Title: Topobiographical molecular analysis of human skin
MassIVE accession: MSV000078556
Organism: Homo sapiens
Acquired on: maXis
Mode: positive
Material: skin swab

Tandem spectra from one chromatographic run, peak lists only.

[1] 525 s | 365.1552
tall | 183.9405, 141.1154, 158.9710, 192.9463, 232.9327, 107.9651

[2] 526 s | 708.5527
tall | 663.4549, 365.1348, 664.4581
medium | 383.1408, 327.0770, 439.2046, 495.2615, 384.1442, 496.2628, 366.1375, 665.4520, 608.3994
short | 441.2068, 440.2106, 607.3858, 307.1037, 331.7257, 361.7275

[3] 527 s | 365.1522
tall | 107.9662, 158.9656, 105.0303, 141.1131, 282.9541, 363.1801

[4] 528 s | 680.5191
tall | 663.4534, 439.2019, 664.4555, 383.1388
medium | 365.1340, 327.0771, 495.2687, 337.1042, 665.4543, 307.1118, 678.9664
short | 384.1413, 255.2321, 322.8708, 338.1138, 496.2718, 680.5096, 109.1034

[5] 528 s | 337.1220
tall | 225.8837, 319.0667, 335.2222, 108.0923, 217.1637, 321.3151, 335.1811

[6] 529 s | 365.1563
tall | 267.7017, 107.9641, 261.1100, 242.8495, 128.9482, 220.1242, 223.1402, 243.1049, 252.8714

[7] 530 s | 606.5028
tall | 597.9568, 598.4553
medium | 597.3778, 173.1521, 117.0908, 270.2175, 598.9543, 595.4080, 597.8773, 598.3820, 231.2018, 233.1668, 594.8945, 595.9023, 603.9045, 365.1278, 599.4487, 269.9477

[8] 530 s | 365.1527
tall | 106.0373, 145.0228, 93.0688, 139.1458, 243.0912

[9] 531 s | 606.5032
tall | 597.9545, 598.4596
medium | 598.9558, 173.1536, 600.4312, 600.9271, 117.0895
short | 599.4615, 301.2110, 594.9139, 115.1112, 289.2441, 231.1971, 298.7402, 233.1712, 595.4067, 272.1964, 351.9744

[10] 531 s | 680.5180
tall | 663.4560
medium | 664.4574, 439.2029, 383.1404, 327.0797, 495.2670, 365.1330, 607.3926
short | 665.4643, 337.1056, 384.1393, 440.2042, 496.2673, 608.3978, 256.1763, 141.1117, 366.1448, 185.1398

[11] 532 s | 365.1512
tall | 179.0871, 243.1063, 129.9863, 244.0962, 349.3085

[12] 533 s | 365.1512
tall | 281.9849, 105.0322, 243.0984, 141.1115, 158.9640

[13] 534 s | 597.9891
tall | 173.1534, 269.7188, 231.1979
medium | 272.2010, 301.2180, 233.1769, 115.1126, 243.1769, 174.1562, 117.0913, 299.2389, 298.7369, 463.3651, 270.2218, 328.2657, 596.4878, 327.7618
short | 141.1131

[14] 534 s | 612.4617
tall | 609.4470, 608.9460, 609.9462
medium | 610.4501
short | 173.1507, 214.1544, 610.9540, 231.1962, 600.9340, 185.1346, 243.1755, 601.4266, 175.1315, 371.2415, 600.4299, 301.7158, 577.4771, 605.9050

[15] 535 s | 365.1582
tall | 163.0729, 161.1364, 170.9629, 132.9888, 300.2225, 362.1741, 229.2367, 107.9684

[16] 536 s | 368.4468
tall | 366.1367
medium | 267.0026
short | 107.9663, 130.0046, 145.9651, 128.9549, 131.0676, 262.9088, 295.2995

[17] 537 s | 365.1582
tall | 107.9660, 193.1259, 177.1104, 252.8806, 158.9732, 336.8949, 242.8495, 117.0685, 300.9496, 321.2899
medium | 243.0948

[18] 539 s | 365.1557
tall | 243.0977, 129.9864, 158.9632, 184.8883, 281.0911, 101.9701, 239.0103, 350.1824

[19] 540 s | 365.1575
tall | 129.9909, 163.0754, 363.3100, 131.0494, 252.8775, 297.8125, 350.2979, 151.0957

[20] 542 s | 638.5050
tall | 635.4878, 635.9925
medium | 636.4923, 626.9756, 627.4705, 627.9838
short | 175.1323, 636.9910, 117.0900, 629.4506, 173.1535, 629.9551, 174.1562, 628.4828, 233.1733, 269.7202, 405.3254, 311.2931

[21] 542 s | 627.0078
tall | 321.3289, 301.2176, 623.4440, 270.2153, 589.4155, 173.1466, 403.8578, 293.9036, 555.4465, 269.7186, 369.2608, 446.3193, 473.9084, 624.0796
medium | 320.3070, 323.3387, 345.9206, 115.1106

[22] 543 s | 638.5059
tall | 635.4894, 635.9915
medium | 636.4919, 626.9763, 636.9928, 173.1527
short | 627.4797, 115.1114, 117.0914, 629.4499, 269.7210, 627.9792, 233.1754, 231.1940, 628.4824, 327.7578, 291.2239, 557.4304

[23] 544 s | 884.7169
tall | 227.2004
medium | 228.2034
short | 133.0850, 533.3732, 785.5699, 93.0725, 424.7700, 95.0858, 104.9915, 106.9501, 506.3297, 864.5728, 882.6808, 490.3447, 235.0860, 107.9662, 184.8936, 270.2544

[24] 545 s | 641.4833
tall | 638.4683, 637.9673
medium | 638.9693, 639.4716
short | 629.9568, 115.1108, 173.1533, 639.9782, 630.4520, 231.1951, 638.0471, 630.9619, 629.4606, 636.9896, 545.3716, 369.2666, 447.2889, 631.0174

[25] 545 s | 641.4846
tall | 638.4681, 637.9668
medium | 638.9695, 639.4729
short | 173.1544, 629.9530, 639.9764, 243.1771, 214.1526, 630.4578, 233.1828, 445.3148, 629.4559, 301.2175, 639.3500, 272.2000, 359.2587, 369.2637

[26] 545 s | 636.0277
tall | 626.9766, 173.1528, 627.4777
medium | 115.1105, 117.0904, 627.9773, 629.4528, 231.1943, 233.1747, 629.9551, 175.1308
short | 289.2361, 385.7978, 634.4498, 298.7433, 327.7583, 291.2142, 328.2577

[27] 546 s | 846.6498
tall | 842.6523
medium | 227.2023, 843.6495, 228.2042, 645.4245, 229.2096, 646.4269, 233.1755, 247.1497, 844.6475, 413.7705, 438.0000, 640.9496
short | 236.1480, 471.8590, 678.9657, 465.8450, 123.9470

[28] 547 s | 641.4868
tall | 638.4695, 637.9661, 638.9704
medium | 639.4725
short | 639.9753, 173.1539, 629.9497, 629.4540, 115.1120, 214.1513, 231.1940, 637.4821, 272.1960, 234.1816, 301.2109, 301.7158, 543.3896, 186.1393

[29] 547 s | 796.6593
tall | 227.2010
medium | 228.2042
short | 95.0832, 261.7141, 773.8346, 630.9428, 274.1513, 290.2410, 786.5403, 350.1937, 608.0376, 779.5804, 174.1543, 203.0617, 270.7123, 495.3314, 214.1593, 489.3553

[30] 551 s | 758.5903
tall | 755.6016, 227.2010, 754.6054, 557.3687
medium | 229.2061, 340.9577, 328.7523, 228.2034, 185.8817, 602.0370, 133.9857, 592.8477, 125.0185, 192.1326, 558.3807, 583.3928, 667.4678, 745.5921

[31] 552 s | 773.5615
tall | 233.1697, 193.1261, 371.0207, 309.0957, 771.1494, 771.2654, 284.8169, 540.3601, 677.4702, 373.7754, 660.4652, 101.0608, 323.2461, 328.2517, 469.3537, 547.1147, 770.4539, 101.0967

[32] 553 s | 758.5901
tall | 754.5967
medium | 227.1995, 557.3690, 228.2067, 755.5941, 321.2742, 756.5930, 229.2034, 255.0830, 558.3732, 756.5516
short | 738.7794, 755.2056, 252.1732, 343.9124, 109.1014, 193.0930, 337.0974

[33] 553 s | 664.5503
tall | 655.9996, 115.1136, 656.4959, 233.1744, 284.2704, 447.2968, 283.2625, 360.9986, 231.1959, 378.9633, 551.3295, 269.7149, 656.9930, 337.2458, 661.5441
medium | 445.8329, 496.8552, 284.7969

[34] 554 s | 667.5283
tall | 664.5114, 665.0104
medium | 665.5143, 656.4979
short | 666.0189, 656.9908, 658.9768, 298.7391, 283.2638, 657.5150, 658.4767, 655.9958, 173.1528, 664.4512, 664.6449, 665.4636, 289.2371, 117.0881

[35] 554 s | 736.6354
tall | 227.1979, 733.5271, 255.2311, 364.8046, 734.9738, 283.2608, 734.5496, 173.1561, 279.8692, 495.0527, 117.0954, 319.8839, 228.9989, 121.1017, 307.2702, 482.4340, 719.2821
medium | 217.0757

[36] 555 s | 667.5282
tall | 664.5107, 665.0130
medium | 665.5140
short | 656.0002, 666.0126, 656.5000, 173.1522, 269.7220, 657.5009, 658.9714, 231.1939, 665.7891, 115.1109, 298.7388, 309.2830, 175.1309, 657.0019, 174.1553

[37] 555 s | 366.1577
tall | 129.9886, 243.0995, 184.8909, 161.0177, 145.9590, 99.0600, 284.8233, 107.9683, 326.8194, 252.8679

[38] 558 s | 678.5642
tall | 365.1380, 337.1076
medium | 663.4511, 675.9720, 338.1087, 674.9767, 366.1344, 675.4758, 551.3267, 495.2673, 664.4448, 283.2617, 261.1063, 415.3248, 669.5338, 672.1703
short | 226.9474, 369.8263

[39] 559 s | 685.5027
tall | 678.9196, 175.1343, 273.1975, 681.4966, 682.6182, 245.1474, 682.1352, 99.0442, 115.1149, 146.0948, 173.1495, 217.0904, 498.3359, 395.8038, 519.7629, 682.0157, 683.8850, 233.1726

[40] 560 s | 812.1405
tall | 810.1151, 809.6161, 810.6201
short | 173.1521, 809.9498, 115.1115, 231.1900, 142.0832, 195.1566, 261.2031, 509.0089, 117.0911, 233.1768, 243.1717, 748.4563, 115.0774, 117.0708, 175.1343

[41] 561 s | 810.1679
tall | 807.4987, 463.3002, 807.8207, 319.2231, 595.9989, 115.1129, 175.1318, 231.1915, 261.1967, 559.3760, 217.1813, 272.1996, 259.9162, 580.0798, 240.1552, 347.2757, 745.6851, 808.6516

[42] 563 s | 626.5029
tall | 411.3677, 624.5099, 621.1780, 623.6481, 173.1483, 325.3189, 462.9492, 616.9091, 229.2066, 412.3655, 607.2487, 610.4276, 215.1293, 237.2371, 369.7847, 375.1950, 461.7779, 556.3236

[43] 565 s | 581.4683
tall | 309.6868, 243.1501, 282.2809, 560.5429, 301.1570, 216.9207, 277.9228, 283.1853, 337.1253, 343.3153, 192.9411, 231.1251, 537.4342, 571.3312, 121.0624, 229.0472, 260.9342, 505.1053

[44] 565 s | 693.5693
tall | 685.5178, 280.2610, 173.1540, 309.2789, 231.1918, 284.8272, 108.0842, 690.5461, 141.1205, 691.7483, 205.0785, 243.1627, 327.7660, 377.2432, 524.0832, 690.9575
medium | 253.1815, 253.2171

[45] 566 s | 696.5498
tall | 693.5291, 694.0362, 694.5325
medium | 695.0407, 117.0915, 173.1503, 694.6241, 309.2833, 685.0130
short | 115.1115, 379.9550, 684.5062, 365.7779, 495.3631, 693.3858, 687.4899, 183.0629, 233.1694

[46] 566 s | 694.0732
tall | 173.1531, 685.0161, 685.5192
medium | 192.9524, 298.7436, 115.1131, 117.0895, 309.2811, 691.5054, 262.2523, 689.5614, 269.7161, 281.2685, 348.7635, 527.1237, 413.2582, 677.6835, 214.1656

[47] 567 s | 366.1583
tall | 243.1006, 323.1823, 216.0901, 141.1088, 294.0851

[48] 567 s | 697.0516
tall | 694.0361, 693.5323, 694.5374
medium | 695.0448
short | 173.1559, 115.1120, 371.2434, 693.4172, 695.5493, 686.0263, 309.2815, 685.0220, 175.1265, 685.5102, 233.1734, 231.1968, 694.1843, 688.5020

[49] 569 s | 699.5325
tall | 696.5091, 696.0093, 697.0114
medium | 697.5140
short | 698.0071, 173.1536, 272.1993, 687.9991, 115.1107, 330.2455, 231.1989, 689.9938, 289.2395, 301.2212, 697.2340, 697.4236, 116.1133, 487.3231

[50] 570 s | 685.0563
tall | 173.1541, 683.5010, 269.7184, 298.7363, 328.2660
medium | 115.1114, 347.2773, 233.1818, 291.2139, 681.1282, 186.1204, 621.4355, 272.2010, 362.9387, 386.3131, 415.8116, 612.4136, 327.7616

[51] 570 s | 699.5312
tall | 696.5093, 696.0098
medium | 697.0134, 697.5126
short | 698.0190, 687.9954, 115.1134, 117.0922, 173.1520, 272.1923, 387.2721, 313.2012, 214.1539, 231.1940, 429.2807, 689.0038, 696.3627, 301.2134

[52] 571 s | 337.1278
tall | 256.2558, 188.9137, 271.9142, 149.0631, 204.0716, 335.2149

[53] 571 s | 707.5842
tall | 365.1368, 551.3300
medium | 607.3864, 495.2613, 227.2024, 496.2646, 663.4579, 703.9893, 173.1587, 664.4542, 366.1348, 704.4960, 705.0084, 233.1719
short | 608.3873, 608.8468, 552.3361, 117.0922

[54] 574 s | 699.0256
tall | 696.0095, 696.5114
medium | 697.0121
short | 697.5140, 173.1524, 115.1104, 695.5329, 695.0281, 117.0912, 688.9987, 696.7750, 231.1958, 369.2603, 601.4265, 429.2769, 359.2592, 174.1558, 243.1736

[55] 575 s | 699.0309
tall | 696.0081, 696.5089
medium | 697.0114, 697.5100
short | 173.1508, 695.0391, 445.3206, 115.1091, 371.2393, 695.5375, 311.2173, 337.0995, 243.1789, 298.7397, 601.4244, 331.2482, 429.2915, 487.3300

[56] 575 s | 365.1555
tall | 151.0968, 244.1025, 243.1002, 185.0586, 164.0772
medium | 347.3009, 129.9845

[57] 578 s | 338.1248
tall | 231.0856, 191.1775, 196.0491, 241.0957, 295.0706

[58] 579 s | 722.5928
tall | 720.5395, 714.5471, 538.4344
medium | 102.0665, 233.1727, 327.7583, 231.1975, 117.0922, 173.1547, 269.7122, 115.1126, 337.1230, 179.0978, 255.0574, 715.0281, 717.5163, 720.6308, 279.1612

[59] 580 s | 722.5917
tall | 173.1546, 115.1113, 714.5503, 175.1313, 720.6228, 117.0909, 715.5516, 715.0587
medium | 387.2708, 365.7895, 714.0434, 429.2708, 269.7193, 705.5002, 720.5469, 399.9686, 118.0906, 145.1211

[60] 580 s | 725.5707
tall | 722.5541, 723.0573
medium | 723.5547
short | 173.1523, 685.4442, 724.0587, 117.0918, 115.1123, 722.0585, 233.1773, 686.4453, 175.1307, 723.4716, 715.5399, 621.4366, 231.1964, 714.5385, 722.4114

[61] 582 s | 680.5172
tall | 663.4518, 365.1316, 439.2018
medium | 664.4598, 383.1421, 337.1067, 607.3945, 440.2072
short | 495.2641, 665.4639, 366.1416, 195.1456, 384.1489, 678.4736, 327.0817, 305.2038, 496.2726, 467.3060

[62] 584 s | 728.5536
tall | 725.5326, 726.0338, 725.0300
medium | 726.5328
short | 115.1120, 686.4435, 173.1528, 727.0396, 685.4340, 725.4156, 717.0203, 485.3387, 621.4266, 697.8661, 174.1572, 717.5281, 289.2387, 680.4550

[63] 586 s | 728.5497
tall | 725.5314, 725.0329
medium | 726.0322, 726.5338
short | 173.1531, 727.0319, 117.0881, 301.2215, 233.1801, 717.0212, 716.5102, 717.5251, 718.0270, 337.1073, 387.2653, 726.7890, 330.7531, 214.1684

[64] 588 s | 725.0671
tall | 723.0563, 722.5552
medium | 723.5572
short | 173.1544, 115.1111, 231.1968, 714.5364, 175.1324, 714.0394, 716.5115, 174.1558, 117.0902, 715.0311, 717.0234, 722.4025, 298.7430, 545.3578, 157.1240

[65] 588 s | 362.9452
tall | 163.0743
medium | 226.9478, 164.0801, 158.9711, 107.9674, 123.9430, 228.0616, 315.1763, 182.8965

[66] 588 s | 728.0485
tall | 725.5288, 725.0338
medium | 173.1532, 115.1110, 726.0321, 726.5341, 243.1766, 214.1543, 185.1328, 301.2225, 231.1979
short | 359.2542, 272.1983, 175.1371, 369.2598, 233.1742, 718.0264, 273.1652
